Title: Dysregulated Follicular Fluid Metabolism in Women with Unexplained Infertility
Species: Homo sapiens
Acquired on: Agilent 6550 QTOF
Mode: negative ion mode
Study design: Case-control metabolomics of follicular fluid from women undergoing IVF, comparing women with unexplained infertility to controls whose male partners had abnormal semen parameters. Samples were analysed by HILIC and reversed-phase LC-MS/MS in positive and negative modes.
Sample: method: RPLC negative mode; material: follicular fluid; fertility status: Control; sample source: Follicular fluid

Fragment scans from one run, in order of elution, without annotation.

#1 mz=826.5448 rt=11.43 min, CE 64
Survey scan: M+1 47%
255.2267 ... 100 | 279.2256 ... 83 | 305.2412 ... 52 | 281.2422 ... 28 | 303.2243 ... 28 | 168.0387 ... 27 | 283.2540 ... 15 | 256.2321 ... 14 | 224.0632 ... 14 | 280.2296 ... 9 | 306.2405 ... 8 | 304.2204 ... 5 | 152.9911 ... 4 | 303.1798 ... 4

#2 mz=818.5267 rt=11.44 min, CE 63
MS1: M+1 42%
279.2256 ... 100 | 255.2280 ... 43 | 305.2412 ... 38 | 283.2582 ... 35 | 168.0387 ... 29 | 281.2413 ... 22 | 280.2295 ... 13 | 256.2312 ... 12 | 224.0646 ... 9 | 306.2448 ... 8 | 282.2434 ... 6 | 152.9913 ... 6 | 307.2509 ... 5 | 303.2229 ... 4

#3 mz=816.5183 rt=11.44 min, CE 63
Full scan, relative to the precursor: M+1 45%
255.2266 ... 100 | 279.2260 ... 96 | 305.2401 ... 59 | 168.0391 ... 46 | 303.2249 ... 27 | 281.2416 ... 26 | 224.0646 ... 19 | 283.2550 ... 17 | 306.2444 ... 15 | 256.2301 ... 13 | 304.2254 ... 12 | 280.2266 ... 10 | 269.2402 ... 8 | 305.1997 ... 4

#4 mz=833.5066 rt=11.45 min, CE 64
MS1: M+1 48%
255.2263 ... 100 | 281.2408 ... 65 | 241.0055 ... 51 | 152.9910 ... 31 | 279.2257 ... 24 | 283.2569 ... 23 | 253.2111 ... 16 | 256.2290 ... 15 | 282.2446 ... 13 | 280.2296 ... 10 | 222.9951 ... 6 | 259.0143 ... 5 | 284.2607 ... 5 | 242.0058 ... 3

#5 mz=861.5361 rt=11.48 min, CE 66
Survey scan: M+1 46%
283.2574 ... 100 | 279.2258 ... 59 | 241.0049 ... 50 | 152.9914 ... 29 | 281.2415 ... 25 | 280.2299 ... 17 | 284.2603 ... 14 | 242.0075 ... 5 | 315.0389 ... 4 | 259.0165 ... 4 | 222.9942 ... 4 | 243.0059 ... 4 | 282.2418 ... 3

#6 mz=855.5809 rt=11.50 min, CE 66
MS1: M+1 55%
168.0385 ... 100 | 255.2264 ... 96 | 283.2572 ... 64 | 305.2409 ... 52 | 303.2232 ... 44 | 241.0044 ... 41 | 281.2426 ... 29 | 279.2281 ... 27 | 284.2610 ... 26 | 152.9907 ... 22 | 304.2281 ... 21 | 306.2463 ... 15 | 224.0639 ... 8 | 169.0421 ... 7

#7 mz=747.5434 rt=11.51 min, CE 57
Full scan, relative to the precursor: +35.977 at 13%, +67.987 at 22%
168.0388 ... 100 | 255.2268 ... 17 | 303.2270 ... 11 | 281.2412 ... 9 | 283.2581 ... 9 | 284.2508 ... 7 | 145.0178 ... 5 | 281.2156 ... 5 | 122.9801 ... 5 | 256.2293 ... 5 | 196.0317 ... 4 | 169.0362 ... 4 | 196.0066 ... 4 | 247.1611 ... 4

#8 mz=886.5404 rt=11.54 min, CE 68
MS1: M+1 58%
283.2578 ... 100 | 241.0061 ... 47 | 284.2611 ... 34 | 152.9911 ... 30 | 305.2400 ... 24 | 304.2283 ... 14 | 303.2263 ... 14 | 242.0085 ... 10 | 306.2459 ... 7 | 222.9951 ... 6 | 259.0151 ... 5 | 297.0226 ... 4

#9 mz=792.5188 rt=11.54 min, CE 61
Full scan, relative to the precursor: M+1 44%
279.2264 ... 100 | 255.2265 ... 98 | 281.2426 ... 92 | 168.0380 ... 33 | 280.2289 ... 21 | 282.2459 ... 17 | 256.2289 ... 16 | 283.2571 ... 7 | 303.2240 ... 6 | 224.0618 ... 5 | 281.1890 ... 3

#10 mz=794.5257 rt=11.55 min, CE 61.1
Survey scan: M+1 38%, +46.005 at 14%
281.2419 ... 100 | 255.2264 ... 51 | 168.0387 ... 19 | 279.2242 ... 18 | 282.2438 ... 15 | 256.2303 ... 13 | 280.2308 ... 12 | 224.0636 ... 8 | 283.2545 ... 6 | 305.2385 ... 4 | 255.1871 ... 4 | 303.2307 ... 3 | 257.2332 ... 3

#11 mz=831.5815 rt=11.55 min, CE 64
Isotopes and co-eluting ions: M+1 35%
279.2261 ... 100 | 280.2290 ... 49 | 255.2257 ... 47 | 283.2585 ... 47 | 281.2400 ... 36 | 284.2611 ... 35 | 168.0381 ... 27 | 241.0057 ... 23 | 152.9913 ... 20 | 222.9926 ... 9 | 282.2433 ... 8 | 256.2276 ... 6 | 285.2651 ... 6 | 305.2406 ... 5

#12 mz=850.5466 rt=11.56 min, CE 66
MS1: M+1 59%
283.2574 ... 100 | 303.2248 ... 75 | 255.2264 ... 69 | 168.0387 ... 63 | 281.2424 ... 21 | 224.0641 ... 21 | 256.2294 ... 16 | 259.2354 ... 11 | 305.2431 ... 11 | 329.2420 ... 9 | 279.2281 ... 7 | 152.9942 ... 6 | 122.9804 ... 5 | 168.9961 ... 4

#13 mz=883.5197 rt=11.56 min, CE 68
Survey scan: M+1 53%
283.2579 ... 100 | 241.0061 ... 54 | 303.2261 ... 33 | 152.9911 ... 28 | 284.2607 ... 13 | 222.9957 ... 8 | 259.0167 ... 6 | 304.2293 ... 5 | 259.2370 ... 4 | 305.2406 ... 4

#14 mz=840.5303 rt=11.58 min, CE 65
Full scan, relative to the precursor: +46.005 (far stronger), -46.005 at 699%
168.0382 ... 100 | 283.2571 ... 98 | 303.2254 ... 97 | 255.2257 ... 71 | 224.0628 ... 26 | 305.2401 ... 25 | 281.2409 ... 23 | 259.2364 ... 18 | 256.2304 ... 15 | 152.9914 ... 15 | 331.2551 ... 11 | 279.2292 ... 10 | 329.2404 ... 10 | 269.2387 ... 10

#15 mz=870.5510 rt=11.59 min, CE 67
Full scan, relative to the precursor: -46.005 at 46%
283.2576 ... 100 | 303.2261 ... 38 | 168.0393 ... 35 | 284.2590 ... 33 | 269.2402 ... 26 | 152.9918 ... 22 | 241.0067 ... 20 | 329.2433 ... 18 | 224.0616 ... 16 | 305.2386 ... 15 | 331.2577 ... 13 | 281.2428 ... 13 | 255.2268 ... 12 | 112.9779 ... 10

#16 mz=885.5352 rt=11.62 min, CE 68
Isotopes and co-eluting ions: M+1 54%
283.2573 ... 100 | 241.0061 ... 53 | 152.9911 ... 29 | 303.2264 ... 20 | 284.2591 ... 17 | 305.2408 ... 14 | 222.9953 ... 7 | 304.2284 ... 6 | 242.0078 ... 5 | 259.0147 ... 5 | 306.2458 ... 4 | 259.2375 ... 4 | 315.0389 ... 3 | 223.9988 ... 3

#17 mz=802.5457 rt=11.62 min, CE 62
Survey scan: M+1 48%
281.2420 ... 100 | 255.2267 ... 74 | 279.2259 ... 61 | 168.0384 ... 37 | 280.2297 ... 16 | 282.2440 ... 13 | 256.2301 ... 12 | 224.0608 ... 5 | 283.2572 ... 3

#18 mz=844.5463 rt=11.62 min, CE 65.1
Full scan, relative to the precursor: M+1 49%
283.2575 ... 100 | 168.0384 ... 87 | 305.2407 ... 60 | 303.2251 ... 35 | 284.2616 ... 24 | 304.2270 ... 16 | 224.0620 ... 12 | 259.2352 ... 8 | 169.0387 ... 7 | 255.2244 ... 6 | 307.2552 ... 6 | 306.2448 ... 6 | 281.2403 ... 6 | 279.2271 ... 5

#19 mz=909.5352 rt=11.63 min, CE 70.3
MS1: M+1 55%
283.2572 ... 100 | 241.0047 ... 50 | 152.9898 ... 48 | 284.2605 ... 20 | 222.9963 ... 9 | 259.0168 ... 8 | 329.2405 ... 6 | 331.2561 ... 4 | 285.2595 ... 3 | 243.1826 ... 3 | 281.2426 ... 3 | 265.2462 ... 3 | 170.9993 ... 3

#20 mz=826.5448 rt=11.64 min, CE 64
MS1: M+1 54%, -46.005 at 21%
279.2259 ... 100 | 168.0378 ... 48 | 283.2568 ... 42 | 255.2262 ... 37 | 305.2407 ... 31 | 303.2244 ... 11 | 281.2421 ... 10 | 224.0635 ... 8 | 256.2293 ... 6 | 306.2412 ... 5 | 307.2560 ... 5

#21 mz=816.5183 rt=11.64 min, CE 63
279.2258 ... 100 | 168.0383 ... 48 | 283.2560 ... 35 | 255.2262 ... 29 | 305.2410 ... 29 | 281.2415 ... 23 | 303.2247 ... 11 | 224.0625 ... 10 | 269.2424 ... 6 | 307.2560 ... 6 | 256.2267 ... 5 | 280.2263 ... 4 | 306.2455 ... 4 | 152.9931 ... 3

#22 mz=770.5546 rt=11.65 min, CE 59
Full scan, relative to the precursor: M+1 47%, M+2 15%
279.2254 ... 100 | 283.2572 ... 59 | 281.2410 ... 45 | 168.0382 ... 31 | 255.2247 ... 27 | 280.2295 ... 22 | 256.2306 ... 10 | 284.2602 ... 8 | 224.0605 ... 8 | 152.9910 ... 7 | 307.2582 ... 6 | 108.9850 ... 6 | 140.0047 ... 5 | 257.2281 ... 5

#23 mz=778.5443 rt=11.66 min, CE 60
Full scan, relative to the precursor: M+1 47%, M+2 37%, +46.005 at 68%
255.2251 ... 100 | 281.2416 ... 43 | 168.0382 ... 36 | 279.2261 ... 15 | 256.2288 ... 10 | 257.2289 ... 6 | 224.0596 ... 6 | 169.0423 ... 5 | 282.2444 ... 4 | 666.3360 ... 4 | 280.2263 ... 4 | 183.0058 ... 4 | 269.2379 ... 3 | 283.2608 ... 3

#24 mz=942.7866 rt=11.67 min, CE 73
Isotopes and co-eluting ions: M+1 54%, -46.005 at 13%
152.9904 ... 100 | 279.2254 ... 67 | 255.2264 ... 55 | 909.6670 ... 52 | 180.9886 ... 50 | 907.6314 ... 46 | 281.2427 ... 43 | 450.9855 ... 42 | 100.9979 ... 39 | 541.9712 ... 35 | 137.0011 ... 35 | 115.9856 ... 32 | 270.9883 ... 32 | 395.9678 ... 31

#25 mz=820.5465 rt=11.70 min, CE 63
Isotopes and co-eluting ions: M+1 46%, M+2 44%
279.2265 ... 100 | 283.2578 ... 45 | 280.2299 ... 22 | 281.2411 ... 20 | 168.0394 ... 18 | 284.2618 ... 10 | 255.2250 ... 6 | 307.2566 ... 5 | 224.0620 ... 3

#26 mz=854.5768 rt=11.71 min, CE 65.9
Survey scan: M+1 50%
168.0382 ... 100 | 283.2574 ... 97 | 305.2413 ... 63 | 303.2249 ... 29 | 284.2581 ... 14 | 224.0627 ... 13 | 306.2441 ... 9 | 331.2515 ... 8 | 169.0415 ... 7 | 152.9902 ... 7 | 307.2534 ... 5 | 279.2250 ... 5 | 285.2187 ... 4 | 255.2229 ... 4

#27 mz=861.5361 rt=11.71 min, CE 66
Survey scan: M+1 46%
283.2571 ... 100 | 241.0064 ... 56 | 281.2405 ... 50 | 279.2264 ... 47 | 152.9906 ... 42 | 284.2614 ... 20 | 280.2257 ... 11 | 222.9937 ... 9 | 282.2436 ... 8 | 279.1763 ... 6 | 259.0168 ... 5 | 242.0093 ... 5 | 297.0301 ... 5 | 168.0386 ... 3

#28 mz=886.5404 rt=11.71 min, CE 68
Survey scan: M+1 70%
283.2560 ... 100 | 241.0053 ... 53 | 305.2411 ... 42 | 284.2594 ... 33 | 152.9894 ... 24 | 303.2241 ... 14 | 306.2423 ... 10 | 307.2529 ... 10 | 222.9953 ... 9 | 242.0057 ... 8 | 304.2255 ... 8 | 243.0086 ... 6 | 259.0165 ... 5 | 259.2407 ... 5

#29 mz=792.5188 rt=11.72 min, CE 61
281.2419 ... 100 | 255.2261 ... 85 | 279.2265 ... 64 | 168.0377 ... 60 | 280.2293 ... 15 | 256.2310 ... 14 | 282.2412 ... 12 | 224.0630 ... 9 | 169.0427 ... 7 | 152.9920 ... 6 | 283.2543 ... 6 | 303.2241 ... 5 | 255.1798 ... 3

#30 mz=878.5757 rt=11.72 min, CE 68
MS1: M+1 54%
283.2569 ... 100 | 168.0392 ... 16 | 329.2422 ... 15 | 284.2549 ... 14 | 224.0628 ... 12 | 255.2266 ... 8 | 285.2496 ... 6 | 327.2246 ... 5 | 152.9905 ... 5 | 279.2221 ... 5 | 219.2070 ... 5 | 112.9773 ... 5 | 256.2275 ... 4 | 435.9464 ... 4

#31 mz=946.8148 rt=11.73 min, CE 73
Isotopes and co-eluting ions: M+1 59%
112.9817 ... 100 | 146.9794 ... 57 | 281.2005 ... 54 | 208.9862 ... 53 | 138.9976 ... 48 | 131.0433 ... 48 | 529.9618 ... 47 | 176.9929 ... 46 | 332.9923 ... 40 | 453.9680 ... 39 | 541.9097 ... 38 | 431.9701 ... 38 | 533.9542 ... 38 | 574.9189 ... 37

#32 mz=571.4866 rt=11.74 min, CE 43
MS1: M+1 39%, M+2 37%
428.9723 ... 100 | 388.9805 ... 84 | 314.9786 ... 76 | 438.9971 ... 74 | 512.9858 ... 64 | 371.0085 ... 63 | 384.9799 ... 61 | 292.9259 ... 59 | 443.9740 ... 59 | 298.9759 ... 52 | 283.0120 ... 51 | 267.2263 ... 49 | 556.4318 ... 47 | 367.0138 ... 45

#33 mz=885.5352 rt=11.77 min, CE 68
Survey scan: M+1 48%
283.2564 ... 100 | 241.0055 ... 69 | 303.2252 ... 36 | 305.2404 ... 35 | 152.9892 ... 34 | 284.2594 ... 18 | 304.2296 ... 7 | 134.9801 ... 6 | 242.0070 ... 6 | 306.2453 ... 5 | 222.9962 ... 5 | 243.0097 ... 4 | 260.2393 ... 4 | 315.0438 ... 3

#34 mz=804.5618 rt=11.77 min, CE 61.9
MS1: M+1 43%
281.2419 ... 100 | 255.2260 ... 69 | 168.0385 ... 59 | 279.2245 ... 28 | 282.2429 ... 22 | 283.2514 ... 13 | 256.2311 ... 12 | 224.0632 ... 10 | 169.0421 ... 9 | 281.1961 ... 7 | 170.0395 ... 3

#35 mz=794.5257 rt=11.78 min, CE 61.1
281.2406 ... 100 | 255.2268 ... 70 | 168.0379 ... 68 | 282.2425 ... 25 | 283.2530 ... 19 | 256.2288 ... 16 | 279.2239 ... 15 | 305.2379 ... 10 | 224.0618 ... 8 | 169.0412 ... 5 | 280.2293 ... 4 | 303.2224 ... 4 | 168.0066 ... 3 | 152.9920 ... 3

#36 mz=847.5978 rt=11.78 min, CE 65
168.0381 ... 100 | 305.2398 ... 17 | 283.2575 ... 14 | 306.2449 ... 10 | 307.2552 ... 7 | 284.2608 ... 7 | 169.0389 ... 5

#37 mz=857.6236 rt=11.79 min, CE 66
168.0383 ... 100 | 283.2568 ... 38 | 279.2257 ... 33 | 305.2400 ... 13 | 307.2555 ... 9 | 281.2396 ... 9 | 152.9908 ... 8 | 284.2615 ... 7 | 241.0051 ... 6 | 306.2460 ... 5 | 169.0421 ... 5 | 224.0659 ... 4 | 255.2269 ... 3

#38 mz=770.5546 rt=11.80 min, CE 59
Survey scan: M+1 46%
279.2263 ... 100 | 168.0384 ... 77 | 283.2573 ... 66 | 281.2411 ... 42 | 255.2253 ... 26 | 280.2298 ... 23 | 284.2622 ... 20 | 152.9929 ... 16 | 307.2613 ... 15 | 256.2256 ... 13 | 169.0420 ... 7 | 308.2597 ... 7 | 280.2068 ... 6 | 224.0633 ... 6

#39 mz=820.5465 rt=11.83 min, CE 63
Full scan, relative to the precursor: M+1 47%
279.2254 ... 100 | 283.2575 ... 59 | 168.0379 ... 48 | 281.2405 ... 35 | 280.2289 ... 16 | 284.2610 ... 11 | 224.0613 ... 6 | 255.2266 ... 6 | 169.0394 ... 4 | 282.2409 ... 3

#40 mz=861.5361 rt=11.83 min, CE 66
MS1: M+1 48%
283.2570 ... 100 | 281.2413 ... 65 | 241.0055 ... 50 | 279.2239 ... 48 | 152.9907 ... 24 | 168.0383 ... 19 | 284.2612 ... 14 | 280.2279 ... 14 | 282.2450 ... 12 | 222.9934 ... 11 | 259.0170 ... 9 | 297.0291 ... 3 | 315.0411 ... 3

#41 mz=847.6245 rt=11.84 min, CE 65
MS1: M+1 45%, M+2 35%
168.0382 ... 100 | 305.2404 ... 9 | 283.2542 ... 8 | 169.0388 ... 8 | 284.2615 ... 7 | 307.2570 ... 7 | 306.2434 ... 4

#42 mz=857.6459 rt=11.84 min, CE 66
168.0379 ... 100 | 283.2563 ... 13 | 279.2245 ... 11 | 305.2408 ... 10 | 169.0413 ... 9 | 241.0063 ... 8 | 152.9906 ... 8 | 307.2569 ... 4 | 281.2372 ... 4 | 306.2416 ... 4 | 284.2578 ... 3

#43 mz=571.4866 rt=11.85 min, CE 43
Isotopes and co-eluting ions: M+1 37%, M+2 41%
272.9859 ... 100 | 184.0148 ... 99 | 426.8913 ... 87 | 326.9851 ... 85 | 128.9943 ... 84 | 284.2596 ... 79 | 366.9955 ... 68 | 279.2225 ... 67 | 457.4400 ... 67 | 240.9839 ... 66 | 304.9966 ... 65 | 295.2232 ... 63 | 314.9767 ... 63 | 132.9866 ... 59

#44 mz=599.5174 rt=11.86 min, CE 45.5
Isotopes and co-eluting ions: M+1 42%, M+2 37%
376.9715 ... 100 | 154.9871 ... 99 | 313.0206 ... 79 | 211.9578 ... 70 | 274.9884 ... 70 | 242.9443 ... 67 | 108.9881 ... 59 | 390.9806 ... 58 | 466.9690 ... 54 | 315.9726 ... 54 | 234.9938 ... 53 | 130.9910 ... 51 | 437.0023 ... 50 | 299.0363 ... 49

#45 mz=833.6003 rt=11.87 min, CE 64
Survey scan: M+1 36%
168.0386 ... 100 | 281.2418 ... 27 | 282.2441 ... 15 | 255.2262 ... 15 | 283.2582 ... 12 | 152.9885 ... 9 | 241.0048 ... 6 | 284.2632 ... 6 | 279.2241 ... 6 | 280.2321 ... 6 | 169.0405 ... 5 | 281.1994 ... 4 | 169.0269 ... 4

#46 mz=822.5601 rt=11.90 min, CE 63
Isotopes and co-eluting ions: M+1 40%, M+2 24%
168.0384 ... 100 | 281.2414 ... 89 | 279.2250 ... 63 | 283.2577 ... 61 | 280.2286 ... 26 | 284.2617 ... 24 | 169.0429 ... 18 | 282.2454 ... 13 | 307.2585 ... 11 | 224.0611 ... 9 | 255.2268 ... 7 | 173.1872 ... 5 | 309.2700 ... 5 | 170.0398 ... 5

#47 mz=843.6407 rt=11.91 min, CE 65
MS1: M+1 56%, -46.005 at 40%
168.0383 ... 100 | 283.2566 ... 9 | 305.2405 ... 8 | 303.2243 ... 3

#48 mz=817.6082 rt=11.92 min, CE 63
168.0380 ... 100 | 279.2258 ... 48 | 283.2571 ... 21 | 280.2302 ... 5 | 255.2251 ... 5 | 305.2415 ... 4 | 281.2395 ... 4 | 169.0402 ... 3

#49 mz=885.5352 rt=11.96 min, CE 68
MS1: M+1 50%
283.2569 ... 100 | 241.0046 ... 44 | 305.2408 ... 31 | 303.2252 ... 27 | 152.9913 ... 27 | 284.2597 ... 20 | 222.9947 ... 18 | 304.2317 ... 10 | 259.0140 ... 7 | 307.2549 ... 6 | 102.9470 ... 5 | 280.2299 ... 5 | 306.2406 ... 5 | 315.0333 ... 5

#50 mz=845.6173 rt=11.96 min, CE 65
168.0383 ... 100 | 169.0420 ... 5 | 283.2561 ... 4 | 305.2396 ... 3

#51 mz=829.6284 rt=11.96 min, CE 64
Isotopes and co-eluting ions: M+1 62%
168.0378 ... 100 | 279.2267 ... 36 | 283.2569 ... 17 | 281.2404 ... 16 | 280.2308 ... 7 | 284.2625 ... 5 | 224.0638 ... 3

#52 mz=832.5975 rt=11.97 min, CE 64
168.0384 ... 100 | 281.2405 ... 26 | 283.2575 ... 12 | 282.2434 ... 6 | 279.2254 ... 5 | 169.0399 ... 5 | 152.9902 ... 3 | 255.2247 ... 3

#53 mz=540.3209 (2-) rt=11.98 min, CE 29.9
255.2259 ... 100 | 256.2271 ... 19 | 480.3023 ... 12 | 224.0626 ... 11 | 168.0369 ... 4 | 255.1792 ... 3 | 332.9811 ... 3 | 481.3063 ... 3

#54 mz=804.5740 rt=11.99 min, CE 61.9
168.0381 ... 100 | 255.2262 ... 35 | 281.2405 ... 33 | 279.2263 ... 13 | 283.2541 ... 10 | 169.0409 ... 8 | 282.2464 ... 8 | 256.2290 ... 5 | 152.9922 ... 4 | 224.0581 ... 3

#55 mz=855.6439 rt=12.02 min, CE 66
168.0381 ... 100 | 169.0428 ... 4 | 305.2368 ... 3

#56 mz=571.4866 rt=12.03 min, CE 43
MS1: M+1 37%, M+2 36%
474.9715 ... 100 | 125.8736 ... 97 | 364.9761 ... 95 | 165.0866 ... 95 | 409.9539 ... 87 | 329.0008 ... 87 | 268.9741 ... 82 | 376.9739 ... 82 | 296.9805 ... 79 | 178.9901 ... 76 | 177.1206 ... 72 | 384.9865 ... 71 | 204.9502 ... 68 | 382.9743 ... 66

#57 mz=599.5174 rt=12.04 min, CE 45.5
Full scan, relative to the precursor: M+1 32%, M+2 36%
416.9832 ... 100 | 111.0374 ... 89 | 325.3041 ... 84 | 393.9617 ... 82 | 390.9735 ... 77 | 232.0012 ... 73 | 563.9727 ... 68 | 135.8952 ... 66 | 426.9527 ... 66 | 142.0456 ... 65 | 274.0046 ... 65 | 408.9618 ... 62 | 266.9673 ... 62 | 368.0090 ... 61

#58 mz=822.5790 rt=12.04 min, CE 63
168.0379 ... 100 | 281.2394 ... 31 | 283.2561 ... 21 | 279.2270 ... 16 | 169.0406 ... 10 | 284.2610 ... 8 | 280.2307 ... 8 | 282.2456 ... 6 | 255.2243 ... 4

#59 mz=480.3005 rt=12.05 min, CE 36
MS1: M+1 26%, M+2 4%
255.2262 ... 100 | 256.2282 ... 28 | 224.0630 ... 17 | 255.1821 ... 8 | 152.9910 ... 6 | 242.0727 ... 6 | 314.9796 ... 5 | 316.9910 ... 4 | 215.0002 ... 4 | 246.9944 ... 4 | 342.9856 ... 4 | 316.9644 ... 4 | 298.9884 ... 4 | 168.0366 ... 3

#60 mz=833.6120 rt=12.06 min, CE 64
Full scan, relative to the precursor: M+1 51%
168.0380 ... 100 | 281.2407 ... 6 | 169.0407 ... 5 | 255.2242 ... 4 | 283.2532 ... 4
